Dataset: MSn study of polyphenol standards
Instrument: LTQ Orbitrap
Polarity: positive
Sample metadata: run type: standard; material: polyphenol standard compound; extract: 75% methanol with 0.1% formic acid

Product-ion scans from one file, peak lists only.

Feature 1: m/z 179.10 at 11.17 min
[56.9379,0.05] / [63.9330,0.05] / [74.1006,0.06] / [99.9013,0.05] / [105.0131,0.05] / [106.1382,0.06] / [106.9162,0.05] / [123.0405,1.00] / [169.0772,0.06]

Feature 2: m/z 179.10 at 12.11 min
[52.9844,0.06] / [62.0093,0.05] / [62.0418,0.05] / [71.0371,0.06] / [81.0156,0.05] / [85.1023,0.06] / [86.9943,0.06] / [88.0264,0.05] / [106.8971,0.06] / [123.0405,1.00] / [131.1627,0.06] / [141.0165,0.06] / [161.0691,0.06]

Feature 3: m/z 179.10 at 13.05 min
[52.8981,0.05] / [70.8777,0.05] / [78.9502,0.06] / [87.0367,0.04] / [104.0934,0.05] / [112.0258,0.05] / [120.8876,0.06] / [123.0405,1.00] / [124.9333,0.06] / [153.8609,0.05]

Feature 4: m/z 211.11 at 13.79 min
[98.9831,1.00] / [155.0454,0.27] / [189.1177,0.04] / [189.1449,0.07] / [189.1528,0.08] / [189.1567,0.08] / [189.1645,0.10] / [189.1707,0.09] / [189.1805,0.08] / [189.1906,0.07] / [189.2003,0.04]

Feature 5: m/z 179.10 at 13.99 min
[74.0508,0.06] / [74.9055,0.06] / [74.9089,0.05] / [86.9937,0.06] / [87.8679,0.06] / [93.9984,0.05] / [94.0150,0.06] / [98.0429,0.06] / [101.0149,0.06] / [104.9270,0.06] / [123.0406,1.00] / [134.8928,0.06] / [148.0998,0.05] / [148.1025,0.05]

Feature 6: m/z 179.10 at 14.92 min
[55.0018,0.05] / [56.0081,0.05] / [56.0376,0.05] / [56.9123,0.06] / [73.9200,0.06] / [89.8864,0.06] / [98.1224,0.06] / [99.9899,0.06] / [120.0971,0.05] / [123.0406,1.00] / [124.0337,0.06] / [138.8557,0.06] / [157.0162,0.06]
